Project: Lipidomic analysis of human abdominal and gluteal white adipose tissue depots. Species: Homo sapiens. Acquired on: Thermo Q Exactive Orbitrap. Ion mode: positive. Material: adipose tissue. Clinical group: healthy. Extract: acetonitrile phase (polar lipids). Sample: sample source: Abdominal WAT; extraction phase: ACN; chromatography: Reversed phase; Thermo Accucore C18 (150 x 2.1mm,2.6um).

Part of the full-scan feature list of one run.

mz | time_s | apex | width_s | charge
409.234 | 11 | 1.7e4 | 29 | -
544.828 | 22 | 2.7e4 | 21 | -
453.399 | 22 | 2.1e4 | 19 | -
314.278 | 22 | 2.0e4 | 21 | -
290.285 | 30 | 2.2e4 | 19 | -
492.867 | 30 | 2.0e4 | 19 | -
667.481 | 30 | 1.9e4 | 16 | -
558.437 | 33 | 1.9e4 | 16 | -
318.228 | 33 | 1.8e4 | 16 | -
688.522 | 33 | 1.8e4 | 19 | -
313.201 | 33 | 1.7e4 | 19 | -
602.932 | 35 | 2.2e4 | 11 | -
689.494 | 38 | 2.0e4 | 16 | -
590.428 | 40 | 1.9e4 | 21 | -
564.360 | 46 | 4.8e5 | 10 | -
294.939 | 46 | 4.8e5 | 8 | -
527.369 | 46 | 2.8e5 | 10 | -
498.902 | 48 | 5.3e5 | 13 | -
566.889 | 48 | 4.3e5 | 16 | -
267.171 | 48 | 2.4e5 | 10 | -
453.343 | 48 | 2.0e5 | 24 | -
735.404 | 51 | 5.4e5 | 8 | -
429.236 | 51 | 3.6e5 | 10 | -
296.186 | 51 | 3.5e5 | 13 | -
358.259 | 51 | 3.0e5 | 16 | -
260.186 | 51 | 2.9e5 | 13 | -
611.391 | 51 | 2.7e5 | 16 | -
474.345 | 51 | 2.1e5 | 13 | -
857.465 | 51 | 2.0e5 | 8 | -
257.137 | 51 | 1.5e5 | 18 | -
271.152 | 51 | 1.3e5 | 13 | -
309.228 | 54 | 5.1e5 | 18 | -
314.233 | 54 | 5.0e5 | 13 | -
267.157 | 54 | 3.0e5 | 11 | -
285.168 | 54 | 2.8e5 | 21 | -
315.178 | 54 | 2.6e5 | 16 | -
711.408 | 54 | 2.5e5 | 11 | -
269.137 | 54 | 2.0e5 | 21 | -
255.158 | 54 | 1.9e5 | 21 | -
312.253 | 56 | 2.9e5 | 26 | -
724.512 | 56 | 2.5e5 | 11 | -
332.872 | 56 | 2.3e5 | 29 | -
281.174 | 56 | 2.0e5 | 11 | -
521.319 | 56 | 2.0e5 | 29 | -
513.810 | 59 | 3.9e5 | 37 | -
491.796 | 59 | 3.2e5 | 19 | -
338.269 | 59 | 2.7e5 | 21 | -
570.826 | 59 | 2.6e5 | 32 | -
380.280 | 59 | 2.6e5 | 8 | -
868.554 | 59 | 1.8e5 | 11 | -
351.215 | 59 | 1.3e5 | 11 | -
412.768 | 62 | 4.2e5 | 26 | -
286.238 | 62 | 3.5e5 | 37 | -
385.776 | 62 | 3.1e5 | 37 | -
311.221 | 62 | 2.7e5 | 21 | -
297.206 | 62 | 1.8e5 | 24 | -
257.128 | 62 | 1.4e5 | 13 | -
302.233 | 62 | 1.3e5 | 21 | -
344.243 | 62 | 1.2e5 | 21 | -
300.253 | 64 | 4.2e5 | 13 | -
520.818 | 64 | 3.8e5 | 24 | -
333.206 | 64 | 3.1e5 | 16 | -
768.538 | 64 | 2.9e5 | 24 | 1
330.264 | 64 | 2.4e5 | 26 | -
313.238 | 64 | 2.4e5 | 40 | -
344.279 | 64 | 2.2e5 | 26 | -
328.248 | 64 | 1.8e5 | 37 | -
279.195 | 64 | 1.4e5 | 21 | -
341.233 | 64 | 1.3e5 | 29 | -
400.307 | 64 | 9.3e4 | 29 | -
816.569 | 67 | 4.9e5 | 11 | 1
461.327 | 67 | 4.3e5 | 13 | 2
474.286 | 67 | 4.2e5 | 16 | -
413.269 | 67 | 4.2e5 | 21 | -
341.196 | 67 | 4.2e5 | 16 | -
439.314 | 67 | 3.8e5 | 13 | -
456.794 | 67 | 2.9e5 | 24 | -
263.201 | 67 | 2.8e5 | 18 | -
284.870 | 67 | 2.7e5 | 407 | 3
406.787 | 67 | 2.6e5 | 40 | -
271.190 | 67 | 2.5e5 | 24 | -
773.546 | 67 | 2.4e5 | 21 | -
314.269 | 70 | 5.1e5 | 32 | -
278.894 | 70 | 2.7e5 | 208 | -
465.363 | 70 | 2.5e5 | 275 | -
421.336 | 70 | 2.3e5 | 34 | -
358.295 | 70 | 1.9e5 | 37 | -
253.217 | 70 | 1.8e5 | 58 | -
265.180 | 70 | 1.5e5 | 24 | -
362.288 | 72 | 4.4e5 | 16 | -
395.291 | 72 | 3.9e5 | 18 | -
280.185 | 72 | 3.7e5 | 29 | -
293.211 | 72 | 2.9e5 | 29 | -
375.767 | 72 | 2.5e5 | 26 | -
500.310 | 72 | 2.4e5 | 26 | -
370.296 | 72 | 2.0e5 | 26 | -
262.888 | 72 | 1.9e5 | 146 | -
284.850 | 72 | 1.4e5 | 21 | -
386.254 | 72 | 1.2e5 | 29 | -
321.243 | 75 | 5.0e5 | 16 | -
